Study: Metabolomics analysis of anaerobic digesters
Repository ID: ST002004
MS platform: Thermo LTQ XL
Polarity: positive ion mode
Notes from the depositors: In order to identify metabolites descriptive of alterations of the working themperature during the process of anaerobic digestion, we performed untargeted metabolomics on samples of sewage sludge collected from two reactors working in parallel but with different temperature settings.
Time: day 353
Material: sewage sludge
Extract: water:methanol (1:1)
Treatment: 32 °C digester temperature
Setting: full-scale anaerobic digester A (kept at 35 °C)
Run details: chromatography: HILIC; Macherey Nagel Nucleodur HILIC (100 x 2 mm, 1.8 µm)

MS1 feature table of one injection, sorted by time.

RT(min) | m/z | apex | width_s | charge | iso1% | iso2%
8.32 | 471.809 | 1.2e4 | 10 | - | - | -
8.32 | 441.736 | 1.1e4 | 12 | - | - | -
8.32 | 146.094 | 9.7e3 | 17 | - | - | -
8.32 | 504.381 | 9.2e3 | 7 | - | - | -
8.34 | 212.086 | 8.9e3 | 22 | - | - | -
8.34 | 461.345 | 8.7e3 | 6 | - | - | -
8.35 | 478.817 | 3.2e4 | 11 | 2 | 76 | -
8.35 | 445.289 | 1.5e4 | 4 | - | - | -
8.35 | 376.320 | 1.1e4 | 12 | - | - | -
8.35 | 526.430 | 7.7e3 | 9 | - | - | -
8.35 | 438.379 | 7.7e3 | 10 | - | - | -
8.37 | 467.301 | 3.9e4 | 13 | - | - | -
8.37 | 468.352 | 3.3e4 | 12 | 2 | 39 | -
8.37 | 477.765 | 2.1e4 | 11 | - | - | -
8.37 | 232.173 | 1.5e4 | 16 | - | - | -
8.37 | 126.127 | 1.3e4 | 9 | - | - | -
8.37 | 488.229 | 1.1e4 | 6 | - | - | -
8.38 | 204.141 | 1.2e4 | 27 | - | - | -
8.38 | 164.049 | 8.4e3 | 65 | - | - | -
8.40 | 165.113 | 2.2e5 | 47 | 1 | 4 | -
8.40 | 483.358 | 1.1e4 | 8 | - | - | -
8.40 | 493.823 | 9.3e3 | 13 | - | - | -
8.40 | 124.088 | 8.4e3 | 11 | - | - | -
8.41 | 231.170 | 1.3e5 | 18 | - | - | -
8.41 | 165.109 | 1.2e5 | 12 | 1 | 7 | -
8.41 | 118.086 | 7.2e4 | 30 | - | - | -
8.41 | 109.076 | 2.6e4 | 13 | - | - | -
8.41 | 178.125 | 1.9e4 | 12 | - | - | -
8.41 | 164.114 | 1.8e4 | 10 | - | - | -
8.41 | 463.302 | 1.3e4 | 75 | - | - | -
8.41 | 129.102 | 9.9e3 | 41 | - | - | -
8.43 | 500.830 | 3.5e4 | 9 | 2 | 56 | -
8.43 | 370.998 | 1.6e4 | 38 | - | - | -
8.43 | 334.045 | 8.3e3 | 13 | - | - | -
8.44 | 60.044 | 3.5e5 | 11 | - | - | -
8.44 | 350.068 | 5.9e4 | 36 | - | - | -
8.44 | 490.366 | 2.8e4 | 10 | 2 | 56 | -
8.44 | 81.987 | 2.5e4 | 9 | - | - | -
8.44 | 515.834 | 1.7e4 | 9 | - | - | -
8.44 | 286.107 | 1.7e4 | 15 | - | - | -
8.44 | 505.370 | 1.4e4 | 10 | - | - | -
8.44 | 478.267 | 1.2e4 | 11 | - | - | -
8.44 | 507.328 | 1.1e4 | 42 | - | - | -
8.46 | 499.778 | 2.3e4 | 13 | - | - | -
8.46 | 685.486 | 1.2e4 | 11 | - | - | -
8.46 | 335.038 | 8.4e3 | 26 | - | - | -
8.46 | 275.277 | 8.3e3 | 10 | - | - | -
8.47 | 333.042 | 8.7e4 | 38 | - | - | -
8.47 | 489.313 | 3.5e4 | 14 | 2 | 59 | -
8.49 | 306.263 | 1.0e4 | 7 | - | - | -
8.49 | 364.091 | 9.3e3 | 14 | - | - | -
8.49 | 249.126 | 9.0e3 | 13 | - | - | -
8.49 | 247.210 | 8.0e3 | 8 | - | - | -
8.49 | 204.015 | 7.7e3 | 8 | - | - | -
8.50 | 101.071 | 4.1e5 | 8 | - | - | -
8.50 | 512.378 | 2.5e4 | 6 | 2 | 75 | -
8.50 | 123.094 | 1.9e4 | 22 | - | - | -
8.50 | 60.057 | 1.2e4 | 13 | - | - | -
8.50 | 146.980 | 9.2e3 | 9 | - | - | -
8.50 | 463.750 | 8.5e3 | 13 | - | - | -
8.52 | 146.093 | 1.9e4 | 5 | - | - | -
8.52 | 330.264 | 1.7e4 | 9 | - | - | -
8.52 | 444.280 | 1.0e4 | 20 | - | - | -
8.53 | 522.842 | 2.4e4 | 13 | 2 | 84 | -
8.53 | 266.157 | 1.6e4 | 32 | - | - | -
8.53 | 273.030 | 7.9e3 | 11 | - | - | -
8.55 | 60.044 | 3.4e5 | 9 | - | - | -
8.55 | 325.073 | 1.5e4 | 7 | - | - | -
8.55 | 288.117 | 1.4e4 | 16 | - | - | -
8.56 | 453.285 | 2.4e4 | 12 | 2 | 41 | -
8.56 | 544.856 | 2.1e4 | 8 | 2 | 63 | -
8.56 | 511.827 | 1.4e4 | 14 | - | - | -
8.56 | 112.895 | 1.3e4 | 28 | - | - | -
8.56 | 500.280 | 1.3e4 | 19 | - | - | -
8.56 | 300.132 | 7.8e3 | 19 | - | - | -
8.58 | 475.297 | 2.3e4 | 14 | - | - | -
8.58 | 114.091 | 1.4e4 | 18 | - | - | -
8.61 | 153.090 | 7.1e4 | 20 | - | - | -
8.61 | 521.790 | 2.0e4 | 13 | 2 | 62 | -
8.61 | 485.763 | 1.7e4 | 11 | - | - | -
8.61 | 155.087 | 1.7e4 | 23 | - | - | -
8.62 | 117.113 | 1.4e5 | 31 | - | - | -
8.62 | 511.326 | 3.2e4 | 13 | 1 | 19 | -
8.62 | 455.346 | 2.2e4 | 5 | - | - | -
8.62 | 534.390 | 2.0e4 | 8 | - | - | -
8.62 | 533.841 | 1.5e4 | 15 | - | - | -
8.62 | 325.072 | 1.3e4 | 17 | - | - | -
8.62 | 293.128 | 1.1e4 | 23 | - | - | -
8.62 | 334.045 | 1.1e4 | 10 | - | - | -
8.62 | 475.800 | 1.0e4 | 4 | - | - | -
8.62 | 96.921 | 9.7e3 | 23 | - | - | -
8.62 | 737.564 | 8.5e3 | 8 | - | - | -
8.62 | 378.321 | 8.1e3 | 13 | - | - | -
8.64 | 543.804 | 1.8e4 | 13 | - | - | -
8.64 | 109.076 | 1.2e4 | 28 | - | - | -
8.64 | 554.269 | 9.8e3 | 10 | - | - | -
8.64 | 521.794 | 9.7e3 | 6 | - | - | -
8.65 | 64.015 | 1.8e5 | 9 | - | - | -
8.65 | 205.097 | 1.9e4 | 8 | - | - | -
8.65 | 332.218 | 1.8e4 | 16 | - | - | -
